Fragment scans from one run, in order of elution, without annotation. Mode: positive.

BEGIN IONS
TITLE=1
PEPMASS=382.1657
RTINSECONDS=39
301.1111 6
283.0970 21
220.0489 32
202.0385 100
192.0476 4
188.0220 4
186.0322 6
185.0297 6
184.0277 90
156.0337 10
152.0575 16
140.0668 12
138.0220 8
84.9575 5
END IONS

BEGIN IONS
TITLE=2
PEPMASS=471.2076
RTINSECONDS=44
323.1434 3
322.1368 12
294.1491 10
232.1466 7
224.0757 15
223.0713 100
213.0853 5
196.0798 9
195.0758 70
167.0830 4
166.0498 4
161.0751 6
133.0750 5
132.0650 10
END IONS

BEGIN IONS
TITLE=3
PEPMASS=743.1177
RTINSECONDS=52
645.0224 2
644.0119 7
623.0394 16
622.0308 100
540.0016 4
122.0953 18
122.0568 2
105.0701 21
END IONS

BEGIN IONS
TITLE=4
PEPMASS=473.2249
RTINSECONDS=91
322.1403 7
294.1442 10
232.1493 5
224.0737 16
223.0713 100
196.0813 7
195.0765 40
161.0696 5
116.0687 17
END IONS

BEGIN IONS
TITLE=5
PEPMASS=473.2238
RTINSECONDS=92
322.1409 10
295.1450 4
294.1469 16
225.0737 4
224.0758 14
223.0723 100
215.1381 5
213.0841 8
196.0795 6
195.0763 61
166.0535 4
161.0719 4
116.0716 12
72.0831 5
END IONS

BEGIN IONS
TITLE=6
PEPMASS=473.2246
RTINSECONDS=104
322.1383 7
295.1513 4
294.1463 8
241.0817 2
232.1487 2
224.0722 13
223.0715 100
213.0825 3
196.0806 7
195.0762 54
179.0830 3
166.0493 3
161.0690 5
116.0696 10
END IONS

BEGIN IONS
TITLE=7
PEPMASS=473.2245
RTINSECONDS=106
322.1389 7
295.1409 2
294.1434 10
232.1439 3
225.0735 2
224.0747 12
223.0710 100
213.0870 3
196.0775 5
195.0764 58
166.0518 2
161.0672 3
149.0768 2
116.0700 10
END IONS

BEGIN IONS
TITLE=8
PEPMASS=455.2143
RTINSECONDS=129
322.1443 8
295.1497 3
294.1447 8
225.0738 3
224.0755 11
223.0711 100
213.0855 4
196.0796 11
195.0761 91
167.0821 3
161.0735 3
121.0758 3
120.0438 3
116.0690 14
END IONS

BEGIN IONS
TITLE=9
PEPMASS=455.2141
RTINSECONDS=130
322.1408 5
294.1457 7
232.1454 3
224.0747 17
223.0715 100
213.0874 2
196.0779 10
195.0767 77
179.0801 3
167.0814 4
166.0500 3
161.0702 3
116.0702 15
70.0655 2
END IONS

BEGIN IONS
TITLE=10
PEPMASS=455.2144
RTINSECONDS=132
322.1393 5
294.1453 11
232.1462 5
224.0749 10
223.0714 100
213.0854 3
196.0794 11
195.0765 73
167.0813 2
166.0476 2
161.0711 2
133.0749 2
122.0600 3
116.0703 13
END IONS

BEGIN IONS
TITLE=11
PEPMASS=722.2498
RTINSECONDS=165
441.1345 8
310.0972 11
309.0974 47
291.0843 4
273.0736 7
231.1325 8
208.0701 4
207.0613 5
187.1028 4
178.0589 7
177.0539 100
177.0248 6
113.0229 4
97.0266 6
END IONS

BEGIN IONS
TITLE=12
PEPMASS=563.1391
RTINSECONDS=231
561.3318 4
503.1644 13
485.1503 9
263.1368 5
179.0713 20
173.0915 4
152.0411 5
151.0389 100
137.0599 16
129.1022 4
121.0654 3
120.0798 4
116.0715 5
84.0781 5
END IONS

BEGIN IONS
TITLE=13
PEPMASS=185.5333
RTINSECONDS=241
183.0303 16
181.0649 17
174.0255 100
165.0215 36
160.0302 5
156.0160 33
152.0633 24
151.0234 7
147.0092 23
146.0296 7
138.0043 7
137.0233 11
118.0410 10
84.9581 10
END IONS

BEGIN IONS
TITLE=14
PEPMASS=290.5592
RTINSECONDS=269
285.0003 4
272.0633 11
271.0609 100
265.0157 5
243.0646 9
215.0664 11
153.0173 10
146.9980 4
145.0313 3
131.0863 3
114.9533 4
END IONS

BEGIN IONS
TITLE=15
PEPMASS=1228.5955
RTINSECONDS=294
1226.5576 12
1225.5557 20
513.2026 16
512.1984 70
375.2873 7
367.1398 16
366.1400 100
357.2789 7
205.0913 7
204.0864 80
173.0995 7
169.0502 10
168.0645 20
138.0557 12
END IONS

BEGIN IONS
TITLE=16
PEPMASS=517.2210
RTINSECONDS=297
501.3415 4
419.2555 5
398.2667 3
397.2727 12
357.2780 3
162.1117 10
160.9473 3
142.9388 100
133.1029 4
END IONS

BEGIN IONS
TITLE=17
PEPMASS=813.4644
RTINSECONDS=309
458.3725 40
457.3658 94
440.3588 30
439.3583 100
422.3473 14
421.3485 61
381.3167 11
233.1893 12
219.1736 20
215.1796 12
203.1794 16
189.1615 17
163.0615 30
141.0173 45
END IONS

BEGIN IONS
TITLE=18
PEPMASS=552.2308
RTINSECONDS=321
547.2245 24
530.2192 24
529.2130 75
512.2070 26
511.2040 100
494.2007 16
493.1936 77
432.2534 11
431.2464 26
414.2395 27
413.2373 91
396.2307 15
395.2261 58
357.2787 12
END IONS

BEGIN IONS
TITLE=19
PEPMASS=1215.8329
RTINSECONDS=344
828.5494 2
827.5363 4
826.5386 5
825.5446 16
824.5420 46
823.5388 95
822.5281 49
821.5237 100
820.5110 10
819.5069 9
805.5330 2
465.2558 2
436.2555 2
435.2511 6
END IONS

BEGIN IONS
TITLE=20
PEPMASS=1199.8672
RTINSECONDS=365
809.5817 3
808.5774 10
807.5752 19
608.9221 1
608.4196 2
434.2960 4
433.2933 14
417.2893 4
416.2861 26
415.2827 100
413.2659 1
357.2797 2
END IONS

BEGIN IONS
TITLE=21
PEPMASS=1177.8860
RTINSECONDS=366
787.5989 2
786.5959 7
785.5930 13
768.5847 1
767.5814 3
393.3003 2
376.2929 5
375.2898 17
359.2856 3
358.2828 26
357.2794 100
340.2725 2
339.2689 6
END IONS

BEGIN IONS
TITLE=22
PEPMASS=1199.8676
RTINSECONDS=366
809.5818 3
808.5779 9
807.5741 16
608.4210 1
434.2963 4
433.2927 15
417.2886 4
416.2860 26
415.2824 100
414.2693 4
413.2666 14
357.2792 1
END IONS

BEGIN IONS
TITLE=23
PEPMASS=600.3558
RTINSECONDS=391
597.3484 3
596.3544 9
595.3530 35
579.3514 5
578.3459 34
577.3436 100
561.3385 4
560.3358 10
559.3329 35
531.3410 2
498.3776 2
END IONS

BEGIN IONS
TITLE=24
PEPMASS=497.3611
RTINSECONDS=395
479.3314 2
478.3305 4
314.2766 3
313.2737 6
258.1125 3
257.2480 1
185.0748 6
184.0735 100
166.0638 1
163.0159 2
124.9987 4
105.1128 2
104.1069 22
86.0976 4
END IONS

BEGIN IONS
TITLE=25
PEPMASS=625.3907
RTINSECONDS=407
625.3920 8
623.0322 25
622.0292 100
558.0171 4
541.0112 2
540.0071 13
477.9889 5
475.9964 3
455.9891 3
415.9715 2
413.9773 2
393.9675 3
351.9581 1
331.9543 2
END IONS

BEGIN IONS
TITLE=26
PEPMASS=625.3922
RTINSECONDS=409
625.3917 2
623.0321 27
622.0284 100
558.0159 4
541.0087 2
540.0056 12
478.9913 1
477.9890 6
475.9951 3
455.9847 2
415.9724 2
413.9727 2
393.9698 3
351.9573 1
END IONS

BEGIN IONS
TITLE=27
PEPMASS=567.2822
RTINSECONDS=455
567.2838 100
441.2984 5
311.3062 4
END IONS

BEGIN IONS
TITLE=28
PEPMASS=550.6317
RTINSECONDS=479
550.6301 100
509.2731 7
431.2364 5
376.1806 5
353.2649 5
298.3468 7
199.1342 6
END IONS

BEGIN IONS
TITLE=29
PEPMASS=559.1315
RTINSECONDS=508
559.1294 100
357.0676 17
301.2089 4
301.0615 6
300.0630 4
299.0621 4
287.0044 5
285.0142 4
283.0458 4
226.0511 4
225.0630 6
225.0429 4
223.0627 7
207.0318 4
END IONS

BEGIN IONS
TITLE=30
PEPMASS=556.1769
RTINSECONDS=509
371.1045 18
357.0695 21
356.0672 46
355.0697 95
300.0642 17
299.0609 62
287.0093 16
286.0117 20
285.0111 35
281.0513 25
266.9997 23
225.0453 59
224.0639 25
223.0641 100
END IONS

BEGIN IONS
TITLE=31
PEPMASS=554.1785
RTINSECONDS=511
552.6353 27
551.6320 100
550.6300 21
371.0979 18
357.0663 16
356.0701 20
355.0699 41
299.0598 40
285.0131 17
282.0541 17
281.0540 15
225.0465 28
223.0643 38
207.0317 16
END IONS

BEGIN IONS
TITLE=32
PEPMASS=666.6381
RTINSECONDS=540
664.6212 9
312.2968 38
311.2944 100
309.2778 6
283.2602 9
184.8882 5
155.0198 7
153.0036 6
80.9509 6
END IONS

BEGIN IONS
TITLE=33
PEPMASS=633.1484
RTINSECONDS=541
633.1498 100
359.0626 2
358.0748 4
357.0677 13
356.0715 6
355.0699 7
311.2952 4
301.0565 4
299.0592 4
283.2621 7
225.0584 4
224.0603 2
223.0635 7
73.0446 3
END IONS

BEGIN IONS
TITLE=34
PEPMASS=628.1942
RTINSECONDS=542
429.0896 13
371.1009 26
359.0290 22
357.0654 24
356.0710 46
355.0705 100
341.0166 15
299.0626 44
285.0095 26
281.0525 16
267.0001 17
225.0428 17
224.0641 13
223.0638 48
END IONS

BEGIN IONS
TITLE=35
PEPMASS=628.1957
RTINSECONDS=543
371.1023 19
360.0287 10
359.0299 20
357.0687 21
356.0697 34
355.0700 100
299.0620 38
285.0099 30
281.0508 21
266.9983 11
225.0432 22
224.0640 14
223.0641 53
149.0447 10
END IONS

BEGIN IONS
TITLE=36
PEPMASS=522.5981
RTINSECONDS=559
522.5974 100
298.3499 5
END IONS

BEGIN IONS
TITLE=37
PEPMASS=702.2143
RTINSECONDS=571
429.0876 30
371.1009 27
360.0289 16
359.0266 42
357.0689 25
356.0692 38
355.0695 100
341.0170 22
300.0634 12
299.0620 32
285.0103 22
281.0509 26
225.0463 16
223.0646 45
END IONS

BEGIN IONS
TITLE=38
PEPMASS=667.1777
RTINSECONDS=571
429.0891 32
361.0262 16
360.0281 32
359.0287 100
355.0669 37
342.0161 22
341.0174 62
312.3003 20
311.2942 78
285.0102 39
239.0954 25
225.0432 32
167.0550 19
149.0451 20
END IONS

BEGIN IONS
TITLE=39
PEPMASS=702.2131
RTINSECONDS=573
429.0883 24
371.1013 24
359.0302 38
357.0691 26
356.0712 37
355.0695 100
341.0186 21
299.0629 52
285.0076 30
281.0538 13
267.0005 12
225.0430 18
223.0637 47
167.0560 12
END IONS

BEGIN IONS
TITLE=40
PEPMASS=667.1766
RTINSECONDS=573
429.0880 19
360.0344 19
359.0281 86
355.0678 33
341.0159 36
312.2975 28
311.2963 100
285.0057 19
284.8162 14
239.0931 20
225.0446 18
167.0560 18
149.0466 20
73.0470 15
END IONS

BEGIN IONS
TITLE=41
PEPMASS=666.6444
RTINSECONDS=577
666.6372 24
664.6233 6
664.4844 5
663.4809 5
359.0306 14
341.0185 9
312.3024 28
311.2957 100
299.0629 9
284.8103 11
283.2701 10
239.0963 5
225.0464 8
107.9648 6
END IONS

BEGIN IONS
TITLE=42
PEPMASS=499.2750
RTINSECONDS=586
499.2744 100
497.3802 12
284.8162 8
184.8811 6
END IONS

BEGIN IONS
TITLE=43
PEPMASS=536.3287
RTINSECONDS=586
500.2818 9
499.2723 38
422.2352 8
421.2298 16
366.1695 16
365.1674 100
310.1023 8
309.1057 62
299.3051 19
284.2858 6
283.2831 9
282.2788 79
281.2950 15
253.0419 44
END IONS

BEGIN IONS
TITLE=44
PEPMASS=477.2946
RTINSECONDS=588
366.1668 6
365.1691 34
363.1783 5
310.1099 21
309.1063 59
307.1066 5
271.0551 9
254.0454 15
253.0421 100
184.8879 11
147.1163 7
END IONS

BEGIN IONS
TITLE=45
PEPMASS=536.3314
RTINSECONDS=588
499.2758 22
421.2308 15
409.7930 5
383.1790 10
366.1730 16
365.1665 53
310.1112 8
309.1057 48
299.3071 25
283.2826 10
282.2798 100
281.2944 21
253.0398 34
184.8887 11
END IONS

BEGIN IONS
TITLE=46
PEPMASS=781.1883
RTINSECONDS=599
781.1880 100
429.0863 4
373.0977 7
371.1021 5
361.0263 6
360.0299 5
358.0682 5
357.0680 14
356.0716 10
355.0700 16
301.0585 5
300.0603 5
299.0641 6
223.0633 5
END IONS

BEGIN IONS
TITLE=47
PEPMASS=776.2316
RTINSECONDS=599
430.0886 10
429.0906 20
372.1005 11
371.1009 33
359.0307 30
357.0685 23
356.0720 32
355.0706 100
341.0190 17
299.0631 34
285.0089 19
281.0509 17
225.0444 9
223.0634 28
END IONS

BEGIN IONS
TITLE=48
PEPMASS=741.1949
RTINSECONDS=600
415.0369 32
359.0293 60
355.0706 30
341.0174 38
300.0629 23
299.0614 100
282.0526 18
281.0516 56
239.0956 30
225.0422 26
221.0843 19
167.0560 21
149.0453 39
147.0644 20
END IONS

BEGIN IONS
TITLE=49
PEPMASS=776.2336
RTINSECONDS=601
430.0902 13
429.0865 20
372.1036 15
371.1019 29
360.0286 11
359.0284 31
357.0694 22
356.0724 26
355.0705 100
341.0179 14
299.0625 42
285.0086 18
281.0515 15
223.0627 28
END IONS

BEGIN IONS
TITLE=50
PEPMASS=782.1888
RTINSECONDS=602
782.1905 100
779.5107 7
587.5516 11
431.0875 7
361.0224 12
358.0637 7
357.0703 16
356.0759 10
355.0696 7
END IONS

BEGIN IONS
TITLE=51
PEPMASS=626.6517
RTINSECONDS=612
625.0444 9
624.0343 84
623.0330 100
559.0267 5
542.0107 9
541.0151 14
540.0024 10
478.9836 5
477.9905 12
476.9991 8
415.9717 5
395.9753 4
393.9839 5
356.0740 5
END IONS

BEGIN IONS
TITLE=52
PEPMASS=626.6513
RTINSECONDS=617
625.0348 5
624.0339 71
623.0308 100
622.0261 10
542.0150 6
541.0173 17
540.0059 4
478.9935 9
477.9919 4
476.9904 6
413.9786 4
393.9669 6
355.0687 5
223.0630 5
END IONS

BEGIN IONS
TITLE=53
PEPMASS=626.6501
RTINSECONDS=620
625.0344 13
624.0340 71
623.0313 100
560.0316 6
542.0104 9
541.0090 17
478.9938 10
457.9882 7
456.9841 6
355.0680 9
274.9337 8
250.9097 6
190.9028 19
167.0587 5
END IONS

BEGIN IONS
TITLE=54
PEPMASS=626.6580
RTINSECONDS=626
625.0269 11
624.0342 75
623.0314 100
542.0092 7
541.0081 18
479.9929 5
478.9854 6
477.0002 7
395.9763 4
394.9810 5
359.0263 5
355.0728 5
285.0102 6
190.9011 14
END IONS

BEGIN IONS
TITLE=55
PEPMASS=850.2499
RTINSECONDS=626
445.1206 15
430.0897 10
429.0886 25
372.1024 17
371.1010 38
359.0280 28
357.0671 18
356.0709 33
355.0703 100
341.0180 15
299.0620 26
285.0097 15
281.0513 12
223.0633 25
END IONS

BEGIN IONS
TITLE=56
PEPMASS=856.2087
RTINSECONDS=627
856.2087 100
431.0848 12
373.0975 10
371.1006 13
361.0265 10
360.0271 10
359.0337 10
358.0712 16
357.0687 32
356.0711 18
355.0707 27
301.0627 11
223.0633 10
190.9003 9
END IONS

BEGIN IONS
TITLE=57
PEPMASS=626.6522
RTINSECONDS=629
625.0433 18
624.0349 98
623.0298 100
558.9999 5
541.0128 25
540.0018 10
478.9983 7
477.9855 6
456.9901 7
394.9729 7
393.9693 6
331.9536 6
292.9347 6
190.9010 16
END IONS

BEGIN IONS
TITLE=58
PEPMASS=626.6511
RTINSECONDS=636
625.0375 12
624.0368 58
623.0311 100
559.0194 6
542.0129 4
541.0085 8
513.2582 10
477.9880 5
476.9929 7
457.1951 8
456.9918 4
355.0734 7
223.0666 5
190.9013 8
END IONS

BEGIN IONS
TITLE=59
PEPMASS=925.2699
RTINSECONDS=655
445.1197 18
430.0912 13
429.0888 36
372.1021 15
371.1012 50
359.0284 32
357.0674 17
356.0709 34
355.0702 100
341.0163 12
299.0627 29
285.0103 11
281.0515 13
223.0652 14
END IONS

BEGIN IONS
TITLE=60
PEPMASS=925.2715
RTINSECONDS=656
922.0122 12
445.1201 13
430.0887 14
429.0880 26
371.1015 32
361.0281 13
359.0278 29
357.0687 22
356.0708 36
355.0712 100
341.0168 14
299.0621 23
281.0478 16
223.0644 19
END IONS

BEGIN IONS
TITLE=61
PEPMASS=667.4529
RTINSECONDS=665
667.4526 100
665.4655 10
664.4799 9
312.3083 9
311.2997 20
309.2805 14
190.9003 9
80.9465 10
END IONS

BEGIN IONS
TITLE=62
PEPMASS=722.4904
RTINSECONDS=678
687.4395 2
686.4395 24
685.4355 100
664.4568 4
663.4545 7
608.3943 5
607.3909 12
553.3344 2
552.3300 3
551.3311 10
496.2684 3
495.2687 11
439.1989 1
END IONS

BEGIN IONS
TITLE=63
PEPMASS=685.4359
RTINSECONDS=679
685.4358 100
190.9035 1
END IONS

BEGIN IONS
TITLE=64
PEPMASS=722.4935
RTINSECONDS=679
687.4448 1
686.4385 32
685.4363 100
685.3342 2
664.4618 2
663.4536 12
608.3911 3
607.3944 9
552.3397 3
551.3318 10
496.2655 5
495.2668 13
439.1995 3
END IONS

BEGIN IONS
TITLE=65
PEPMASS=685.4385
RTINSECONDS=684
685.4360 100
683.4472 6
190.9003 12
184.8909 4
END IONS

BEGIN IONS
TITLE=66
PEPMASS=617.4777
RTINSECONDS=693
615.5833 10
615.4407 3
561.5193 5
560.5206 34
559.5168 100
558.0118 8
540.0042 18
477.9880 6
476.0013 4
455.9848 8
393.9665 2
331.9551 3
207.0370 3
END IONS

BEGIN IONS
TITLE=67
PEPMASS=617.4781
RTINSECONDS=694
615.5889 11
561.5265 8
560.5198 40
559.5176 100
559.4420 4
558.0129 6
540.0096 19
477.9940 7
475.9915 6
457.9799 3
413.9823 3
393.9655 2
351.9677 2
291.9366 3
END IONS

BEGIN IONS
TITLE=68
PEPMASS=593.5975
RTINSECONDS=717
593.5940 11
591.3895 15
328.3388 13
327.3361 29
311.3121 19
310.3120 100
309.3250 25
226.9502 4
208.8874 5
END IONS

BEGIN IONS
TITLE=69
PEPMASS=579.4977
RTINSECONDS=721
579.4990 100
577.5154 5
577.3801 4
576.3960 4
226.9556 4
216.9248 10
90.9757 5
80.9486 5
END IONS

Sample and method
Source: Acinonyx jubatus
Instrument: maXis
Health: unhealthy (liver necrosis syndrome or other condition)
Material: feces
Treatment: Special Beef diet
Title: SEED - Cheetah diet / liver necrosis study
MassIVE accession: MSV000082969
